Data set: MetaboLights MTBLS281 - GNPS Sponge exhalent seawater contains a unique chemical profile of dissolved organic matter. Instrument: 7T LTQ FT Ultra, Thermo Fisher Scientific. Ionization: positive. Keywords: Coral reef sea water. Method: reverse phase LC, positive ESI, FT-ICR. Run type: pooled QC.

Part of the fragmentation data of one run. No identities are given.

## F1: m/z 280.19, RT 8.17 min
262.118   100; 234.144   13; 252.168   10; 236.131   9; 263.065   9; 220.102   8; 248.204   6; 244.102   5; 222.046   4; 218.260   4; 208.126   4; 221.069   3; 167.044   3; 202.089   3; 206.132   3; 166.131   3; 235.062   2; 192.142   2; 98.004   2; 151.114   2; 133.044   2; 250.189   2; 209.972   2; 180.129   2; 148.908   2; 198.984   2; 175.120   2; 245.154   1; 191.186   1; 150.032   1; 266.003   1; 173.060   1; 161.188   1; 217.278   1; 183.128   1; 187.155   1

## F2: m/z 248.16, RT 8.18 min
230.092   100; 198.122   54; 202.056   12; 231.040   11; 204.197   7; 160.045   6; 161.155   5; 192.168   5; 229.285   5; 206.099   5; 220.131   4; 96.028   3; 188.158   3; 162.017   3; 178.955   3; 184.984   3; 170.999   3; 173.937   3; 148.182   3; 163.999   3; 219.000   2; 233.091   2; 218.128   2; 190.067   2; 202.947   2; 189.110   2; 205.154   2; 186.161   2; 212.048   2; 213.126   2; 215.951   2; 232.107   1; 187.004   1; 224.933   1

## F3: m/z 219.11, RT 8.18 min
201.060   100; 202.073   50; 176.967   32; 189.077   32; 173.060   30; 175.084   28; 190.935   24; 161.006   15; 174.043   10; 209.832   9; 158.051   9; 159.110   7; 160.031   7; 203.001   7; 163.961   6; 134.979   6; 200.249   6; 187.010   5; 190.033   5; 148.129   4; 204.104   4; 178.101   4; 175.915   3; 157.090   3; 150.088   3; 187.954   3; 152.956   3; 137.973   2; 162.955   2; 130.946   2; 122.104   2; 134.031   2

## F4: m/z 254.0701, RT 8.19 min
236.993   100; 148.054   79; 236.102   65; 162.019   43; 149.015   33; 130.002   23; 87.919   21; 170.151   13; 179.948   13; 209.067   12; 163.061   12; 227.146   12; 194.988   11; 238.057   11; 116.086   10; 207.999   10; 219.140   10; 130.963   9; 114.100   9; 171.121   8; 212.114   8; 223.020   8; 211.058   7; 163.962   7; 226.010   7; 144.007   7; 210.037   7; 220.240   6; 195.913   6; 189.992   5; 218.110   5; 181.016   5; 183.100   4; 245.092   4; 246.108   4; 138.965   4

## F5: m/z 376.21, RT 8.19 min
358.161   100; 359.100   37; 357.206   23; 332.131   14; 340.215   13; 330.195   13; 341.024   12; 331.058   12; 315.200   8; 314.215   7; 316.230   6; 313.057   5; 288.194   4; 333.218   4; 348.182   4; 347.121   4; 339.123   3; 344.167   3; 274.146   3; 258.170   3; 322.139   3; 367.669   3; 367.035   3; 276.292   3; 317.021   3; 275.074   3; 302.210   2; 190.995   2; 259.048   2; 296.126   2; 345.286   2; 187.975   2; 289.097   2; 317.943   2; 312.131   2; 346.155   2

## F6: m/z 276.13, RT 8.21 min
258.112   100; 216.167   12; 232.195   11; 259.106   10; 230.134   9; 244.115   5; 248.081   5; 233.141   5; 220.161   4; 214.123   4; 218.105   4; 231.204   4; 234.247   4; 188.145   4; 261.209   3; 176.137   3; 241.076   3; 190.130   3; 217.231   2; 240.147   2; 267.198   2; 257.262   2; 174.195   2; 245.266   2; 194.001   2; 162.151   2; 204.047   2; 185.943   2; 202.012   2; 246.997   2; 174.978   2; 243.227   2; 201.173   1; 246.208   1; 191.039   1; 151.122   1

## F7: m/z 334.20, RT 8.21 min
316.141   100; 176.044   35; 288.200   24; 290.231   23; 317.143   20; 260.159   13; 298.096   13; 274.104   8; 272.124   7; 244.176   7; 270.083   6; 302.089   5; 220.226   5; 315.256   5; 289.121   4; 216.168   4; 306.121   4; 275.129   4; 254.181   4; 271.009   4; 291.154   3; 234.137   3; 299.043   3; 261.228   3; 262.113   3; 304.151   3; 190.018   3; 272.997   3; 258.079   3; 259.056   3; 206.123   2; 246.236   2; 188.119   2; 292.191   2; 245.256   2; 198.979   2

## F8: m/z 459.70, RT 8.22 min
442.171   100; 441.053   89; 415.187   21; 424.248   20; 416.197   16; 423.144   16; 443.014   11; 414.096   11; 398.180   10; 397.106   9; 427.244   8; 424.986   7; 400.240   7; 413.073   6; 429.092   5; 431.180   5; 379.139   5; 395.158   5; 432.234   5; 396.264   4; 428.177   4; 388.099   4; 387.289   4; 404.840   4; 380.199   3; 450.145   3; 399.204   3; 406.184   3; 361.180   3; 330.154   3; 406.962   3; 303.893   2; 342.197   2; 370.210   2; 451.045   2; 368.104   2

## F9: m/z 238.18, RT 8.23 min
178.151   100; 220.051   20; 221.028   2; 194.219   2; 210.142   2; 192.160   2; 164.066   1; 205.992   1; 193.024   1; 169.983   1; 176.046   1

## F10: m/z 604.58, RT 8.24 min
586.101   100; 587.134   73; 569.088   25; 561.255   12; 560.228   12; 568.109   10; 542.187   9; 558.209   7; 551.031   7; 595.029   7; 559.339   6; 543.255   6; 595.748   4; 524.029   4; 576.248   4; 545.275   4; 522.164   3; 390.402   3; 588.143   3; 540.335   3; 516.046   3; 572.908   3; 380.938   3; 485.230   3; 541.174   2; 582.206   2; 457.054   2; 533.300   2; 422.842   2; 426.375   2; 525.107   2; 574.586   2; 570.168   2; 532.185   2; 556.312   2; 471.450   2

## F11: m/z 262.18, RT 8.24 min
244.091   100; 216.055   27; 245.009   20; 218.047   20; 234.036   13; 220.039   12; 200.201   9; 188.032   9; 201.962   8; 217.128   7; 189.124   6; 219.125   6; 204.072   6; 232.131   5; 226.012   5; 247.075   5; 190.179   5; 157.096   5; 203.062   3; 235.053   3; 253.154   3; 174.216   3; 230.105   3; 201.077   3; 206.089   3; 192.140   2; 176.087   2; 162.992   2; 232.955   2; 157.980   2; 227.069   2; 175.009   2; 172.178   2; 199.101   2; 231.118   2; 137.941   2

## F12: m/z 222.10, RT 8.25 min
204.043   100; 147.999   45; 203.096   28; 129.918   20; 116.086   10; 176.121   8; 87.917   8; 179.909   8; 177.018   8; 121.041   6; 130.877   6; 177.943   5; 97.925   5; 194.144   5; 205.107   4; 163.037   4; 190.149   4; 101.951   4; 161.994   4; 164.066   4; 136.112   3; 143.994   3; 146.969   3; 152.050   2; 207.156   2; 165.986   2; 179.056   2; 136.925   2; 189.092   2; 181.133   2; 138.049   2; 148.980   2; 106.903   2; 191.180   1; 188.224   1; 134.988   1

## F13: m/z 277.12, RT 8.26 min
259.111   100; 231.067   45; 233.104   17; 258.150   13; 187.125   11; 161.030   10; 260.078   10; 232.117   7; 235.081   7; 216.244   6; 249.134   6; 246.986   5; 217.264   4; 218.097   4; 215.184   4; 147.150   3; 202.074   3; 234.100   3; 245.061   3; 248.109   3; 172.975   3; 242.029   2; 188.057   2; 190.172   2; 220.132   2; 203.061   2; 204.079   2; 267.993   2; 205.966   2; 191.090   2; 246.204   2; 241.060   2; 136.040   2; 163.075   2; 221.229   2; 253.865   1

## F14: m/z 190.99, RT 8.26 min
172.945   100; 163.160   31; 149.902   28; 149.095   20; 173.941   14; 172.024   11; 144.978   10; 148.085   8; 146.875   8; 135.046   8; 153.925   8; 131.054   7; 162.096   7; 121.107   7; 168.002   5; 176.128   5; 175.138   5; 178.996   5; 145.984   4; 119.147   4; 161.011   4; 122.142   3; 99.983   3; 160.030   3; 164.114   3; 133.954   2; 144.135   2; 158.978   2; 108.145   2; 133.076   2; 155.082   2; 136.056   2; 122.875   2; 141.979   2; 188.230   1; 119.916   1

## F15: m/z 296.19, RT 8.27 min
278.079   100; 236.123   76; 279.183   12; 250.126   8; 260.081   8; 268.173   7; 277.169   7; 252.203   6; 234.075   5; 264.096   5; 261.193   4; 237.113   4; 164.030   3; 286.971   3; 239.235   3; 180.177   3; 232.154   3; 243.210   2; 147.166   2; 238.153   2; 222.208   2; 249.185   2; 219.044   2; 254.229   2; 182.103   2; 220.093   2; 233.128   2; 218.104   2; 240.038   2; 235.277   2; 208.143   2; 150.087   2; 125.899   1; 178.191   1; 179.145   1; 246.261   1

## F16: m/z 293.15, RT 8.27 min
275.122   100; 252.048   25; 274.124   24; 249.110   15; 276.070   13; 247.106   11; 232.063   8; 265.046   8; 250.098   8; 257.131   7; 261.063   7; 248.140   6; 234.114   6; 231.036   5; 251.113   4; 233.111   4; 246.241   4; 253.048   3; 262.992   3; 222.007   3; 178.164   3; 206.049   3; 230.239   3; 192.106   3; 258.108   2; 216.136   2; 264.259   2; 235.981   2; 177.099   2; 284.299   2; 205.186   2; 148.990   2; 262.188   2; 146.990   2; 218.207   2; 219.110   2

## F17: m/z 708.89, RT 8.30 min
691.210   100; 690.395   87; 673.069   26; 672.159   22; 665.170   21; 647.190   18; 664.106   18; 689.882   10; 646.013   9; 676.200   8; 674.084   8; 699.265   7; 681.565   7; 655.164   6; 677.752   6; 577.039   5; 632.300   5; 623.645   5; 590.114   5; 629.127   5; 677.220   4; 411.307   4; 678.626   4; 548.373   4; 619.207   4; 490.993   4; 492.381   4; 513.283   4; 649.340   3; 565.001   3; 628.539   3; 584.763   3; 403.408   3; 636.272   3; 556.251   3; 273.785   3

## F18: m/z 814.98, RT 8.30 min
796.181   100; 797.169   85; 771.169   38; 770.303   29; 778.606   15; 735.067   14; 616.050   11; 551.008   10; 769.332   9; 734.338   9; 696.101   8; 515.320   8; 725.207   8; 601.145   7; 793.361   7; 753.152   7; 646.359   7; 644.296   6; 626.933   6; 688.730   6; 744.305   6; 366.159   6; 486.381   6; 743.050   5; 656.098   5; 780.041   5; 774.376   5; 715.729   5; 569.244   5; 364.072   5; 783.239   5; 416.412   5; 654.228   5; 764.107   5; 724.281   4; 516.402   4

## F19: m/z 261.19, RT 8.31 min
156.021   100; 157.094   65; 218.124   43; 219.053   37; 246.102   34; 243.132   7; 217.059   5; 244.089   3; 215.046   2; 202.143   1; 232.864   1; 138.148   1

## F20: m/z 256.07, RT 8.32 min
147.963   100; 238.033   85; 149.911   56; 162.037   49; 237.113   41; 163.976   33; 129.943   30; 149.017   29; 88.034   23; 181.994   20; 162.981   18; 170.040   17; 113.924   15; 115.927   14; 132.060   14; 210.170   13; 220.016   10; 172.075   9; 145.984   8; 239.023   7; 144.016   7; 195.990   7; 114.968   7; 165.925   6; 179.949   6; 221.064   6; 130.991   6; 214.171   5; 219.211   5; 222.046   5; 228.020   4; 209.151   4; 187.992   4; 190.170   4; 171.129   4; 194.029   4

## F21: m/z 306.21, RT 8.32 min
288.173   100; 262.152   96; 289.087   17; 260.108   16; 244.169   13; 270.263   9; 220.145   9; 278.174   8; 246.186   7; 274.161   5; 247.145   5; 161.116   5; 261.100   4; 263.118   4; 206.183   4; 245.159   4; 271.098   3; 162.082   3; 296.956   3; 264.189   3; 228.071   3; 199.077   3; 287.143   3; 275.023   3; 178.034   3; 227.031   3; 250.277   3; 248.119   2; 218.193   2; 216.963   2; 185.019   2; 219.103   2; 232.146   2; 204.210   2; 190.055   2; 277.180   2

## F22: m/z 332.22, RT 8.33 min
314.122   100; 315.068   24; 286.223   18; 288.212   17; 272.183   15; 245.154   13; 296.144   12; 274.110   12; 270.063   6; 287.132   5; 300.221   5; 289.134   5; 304.310   5; 323.003   5; 297.063   5; 271.016   5; 244.176   4; 201.016   4; 258.104   4; 246.263   3; 273.138   3; 232.164   3; 259.988   2; 261.124   2; 242.273   2; 202.093   2; 190.172   2; 275.285   2; 228.237   2; 276.085   2; 230.124   2; 200.126   2; 194.200   2; 234.096   2; 252.134   2; 220.223   2

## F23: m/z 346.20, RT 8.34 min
328.180   100; 329.066   34; 248.163   23; 302.104   23; 300.137   13; 310.152   10; 318.195   8; 284.113   8; 286.173   6; 272.202   6; 249.280   6; 310.972   6; 314.008   5; 287.158   4; 303.233   4; 301.122   4; 285.255   4; 282.252   4; 174.116   4; 175.107   4; 256.231   4; 258.303   4; 288.264   4; 316.276   3; 218.064   3; 274.324   3; 160.107   3; 327.151   3; 337.150   3; 273.282   3; 230.160   3; 216.131   2; 259.196   2; 231.142   2; 214.063   2; 234.099   2

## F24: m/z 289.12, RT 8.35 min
271.083   100; 270.198   16; 253.026   12; 245.112   7; 243.104   5; 272.051   4; 261.005   3; 244.111   3; 242.124   3; 229.137   3; 279.847   3; 226.160   2; 230.195   2; 190.110   2; 228.116   2; 215.110   2; 218.029   2; 216.883   2; 257.079   2; 246.157   1; 247.204   1; 259.197   1; 260.148   1; 176.067   1; 227.278   1

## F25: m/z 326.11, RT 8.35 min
270.062   100; 308.117   60; 309.036   17; 280.114   10; 250.236   10; 208.007   8; 269.170   8; 290.220   8; 284.118   6; 282.109   6; 266.070   5; 294.085   5; 298.103   4; 280.994   3; 264.094   3; 258.101   3; 268.224   3; 262.122   2; 307.121   2; 252.093   2; 248.126   1; 234.070   1; 278.855   1; 316.684   1; 277.878   1; 303.714   1; 317.364   1; 267.180   1; 282.911   1; 236.127   1

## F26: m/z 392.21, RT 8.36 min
346.154   100; 374.186   61; 347.186   15; 348.118   14; 375.075   11; 356.197   8; 330.183   7; 332.099   4; 334.217   4; 349.189   3; 364.197   2; 360.121   2; 356.975   2; 338.242   2; 318.237   2; 383.126   2; 312.012   2; 333.181   2; 329.277   1; 304.214   1; 273.974   1; 302.211   1; 261.088   1; 300.139   1; 331.236   1; 373.284   1; 306.198   1; 302.943   1; 316.054   1; 260.081   1

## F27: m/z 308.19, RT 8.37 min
290.145   100; 272.124   28; 262.118   20; 264.140   17; 289.183   14; 291.091   12; 192.048   12; 248.187   7; 246.146   7; 276.040   5; 280.124   5; 175.080   5; 222.087   4; 263.174   4; 254.158   4; 232.175   4; 209.039   4; 275.141   4; 273.143   4; 244.989   4; 230.172   3; 210.007   3; 233.110   3; 261.130   3; 250.159   3; 244.053   3; 218.140   3; 299.239   3; 234.142   3; 220.132   3; 193.199   2; 298.733   2; 166.087   2; 277.234   2; 236.155   2; 228.112   2

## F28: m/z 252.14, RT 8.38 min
234.068   100; 235.010   39; 206.030   11; 233.127   9; 194.029   9; 210.152   8; 224.002   7; 191.978   7; 208.192   6; 166.169   5; 216.190   5; 220.267   4; 206.939   4; 183.130   4; 178.091   4; 137.978   3; 195.015   3; 196.066   3; 175.132   3; 205.032   3; 125.965   2; 149.167   2; 193.189   2; 189.169   2; 150.082   2; 184.236   2; 152.127   2; 229.218   2; 83.958   2; 225.044   2; 190.184   2; 188.027   2; 209.160   1; 221.977   1; 108.887   1; 164.143   1

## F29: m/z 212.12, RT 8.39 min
195.075   100; 118.906   97; 93.895   82; 194.030   36; 152.134   20; 166.030   4; 184.125   2; 170.016   2; 193.081   2; 124.076   1

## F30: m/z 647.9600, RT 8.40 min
630.163   100; 629.178   61; 603.256   18; 612.145   16; 631.112   12; 586.160   11; 604.106   10; 602.346   10; 610.906   8; 585.307   7; 613.059   6; 616.416   6; 559.292   6; 594.957   5; 583.238   5; 615.168   5; 639.088   5; 568.010   4; 574.164   4; 593.385   4; 567.128   4; 637.535   4; 524.047   3; 600.172   3; 547.271   3; 628.529   3; 587.237   3; 626.514   3; 619.317   3; 499.162   3; 489.180   3; 531.333   3; 571.387   3; 625.483   3; 516.205   2; 523.216   2

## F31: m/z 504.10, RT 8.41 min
486.123   100; 485.264   25; 487.119   21; 460.226   18; 468.172   18; 469.146   10; 451.080   6; 459.181   5; 444.135   5; 495.141   5; 442.288   5; 424.203   5; 450.191   4; 476.278   4; 457.952   4; 441.040   4; 495.733   4; 422.270   3; 462.211   3; 429.180   3; 422.979   3; 461.314   3; 440.138   3; 480.511   3; 474.119   2; 472.170   2; 404.127   2; 446.176   2; 407.499   2; 428.443   2; 458.487   2; 413.275   2; 449.470   2; 443.112   2; 403.305   2; 431.278   2

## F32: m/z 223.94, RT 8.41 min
206.062   100; 205.003   45; 178.011   24; 207.062   13; 150.034   12; 192.114   9; 177.059   9; 128.014   8; 163.053   8; 165.044   7; 195.153   6; 179.169   6; 196.124   5; 180.112   5; 181.092   4; 182.161   4; 192.995   4; 164.031   4; 148.972   3; 153.082   3; 148.086   3; 191.031   3; 135.021   3; 129.954   3; 138.938   3; 189.179   2; 123.128   2; 87.923   2; 165.938   2; 126.122   2; 137.896   2; 152.047   2; 203.188   2; 147.034   2; 108.916   2; 154.127   2

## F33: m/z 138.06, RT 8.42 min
95.878   100; 109.965   97; 120.042   85; 121.126   47; 96.953   20; 94.906   17; 82.035   12; 98.031   7; 106.047   6; 94.130   5; 111.042   5

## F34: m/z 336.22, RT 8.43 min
318.204   100; 290.200   13; 319.167   13; 300.130   12; 292.191   9; 272.174   7; 274.241   5; 276.255   4; 262.090   3; 277.140   2; 308.161   2; 291.101   2; 294.218   2; 248.153   2; 304.086   2; 258.036   2; 244.263   2; 301.165   2; 236.099   2; 293.094   2; 304.869   2; 280.217   2; 246.107   2; 232.106   1; 306.135   1; 222.186   1; 275.218   1; 178.225   1; 241.053   1; 255.140   1; 309.116   1; 161.130   1; 326.892   1; 263.198   1; 273.231   1; 250.220   1

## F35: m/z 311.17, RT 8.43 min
293.132   100; 162.997   28; 311.171   22; 265.136   18; 181.000   17; 294.139   17; 251.118   16; 185.040   15; 275.028   11; 145.049   9; 137.053   9; 267.053   9; 134.926   7; 121.022   7; 283.148   7; 153.083   7; 266.173   5; 278.987   5; 199.056   5; 116.963   4; 227.191   4; 281.019   4; 245.280   3; 107.072   3; 302.092   3; 263.153   3; 250.121   3; 151.076   3; 224.269   3; 249.150   3; 205.003   3; 211.064   3; 159.156   3; 105.106   3; 129.006   3; 203.094   3

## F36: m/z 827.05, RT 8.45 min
809.298   100; 808.299   66; 783.127   30; 782.380   16; 791.130   16; 623.333   15; 790.454   14; 807.644   13; 727.975   13; 791.713   13; 764.334   9; 773.305   9; 755.334   9; 794.549   9; 425.118   8; 644.381   8; 765.218   7; 541.238   7; 683.096   6; 721.311   6; 769.965   6; 393.310   6; 797.329   6; 627.211   6; 705.430   5; 691.473   5; 455.443   5; 809.952   5; 799.234   5; 713.872   5; 527.906   5; 795.982   5; 781.014   5; 817.999   4; 580.971   4; 772.633   4

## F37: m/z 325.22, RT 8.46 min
307.066   100; 269.144   60; 308.147   20; 281.114   14; 268.051   11; 289.220   10; 293.114   10; 279.118   10; 265.173   7; 263.133   6; 315.885   6; 192.118   5; 297.087   4; 261.046   4; 280.056   4; 282.196   4; 239.119   4; 290.275   3; 283.101   3; 295.067   3; 253.176   3; 251.205   3; 249.128   3; 284.193   3; 264.189   2; 208.241   2; 298.189   2; 235.273   2; 316.760   2; 237.152   2; 250.178   2; 222.940   2; 238.081   2; 247.212   2; 225.133   2; 243.126   2

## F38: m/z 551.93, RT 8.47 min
534.199   100; 533.162   84; 516.201   27; 507.283   21; 516.979   15; 515.134   12; 489.218   12; 535.126   11; 506.037   10; 508.203   10; 520.156   8; 505.039   7; 490.080   7; 492.171   5; 532.643   5; 542.522   4; 499.001   4; 543.327   4; 519.141   4; 497.085   3; 522.055   3; 436.111   3; 487.129   3; 498.036   3; 472.150   3; 379.432   3; 521.122   3; 463.272   3; 491.223   3; 378.202   3; 480.189   3; 464.306   2; 470.112   2; 452.949   2; 524.454   2; 388.137   2

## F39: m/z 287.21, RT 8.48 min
269.092   100; 257.133   80; 270.027   12; 241.147   7; 243.127   6; 259.094   4; 227.082   4; 242.033   3; 278.159   3; 245.112   3; 228.081   2; 252.166   2; 200.103   2; 230.990   2; 213.273   2; 273.212   2; 255.158   2; 251.189   2; 217.026   2; 214.132   2; 229.111   1; 215.180   1; 244.187   1; 232.946   1; 188.194   1; 199.109   1; 226.175   1; 187.006   1; 256.090   1; 216.136   1

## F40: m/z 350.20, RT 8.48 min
332.142   100; 288.118   19; 333.074   14; 304.184   13; 306.153   11; 314.062   11; 331.247   7; 290.152   6; 150.049   5; 315.025   5; 289.194   4; 305.129   4; 286.110   4; 270.282   4; 318.079   4; 247.091   3; 272.111   3; 319.049   3; 322.136   3; 238.183   3; 307.141   3; 280.110   3; 320.238   3; 287.063   3; 276.228   2; 278.101   2; 292.129   2; 340.947   2; 260.141   2; 262.061   2; 269.238   2; 264.169   2; 300.091   2; 222.086   2; 233.261   2; 234.113   2
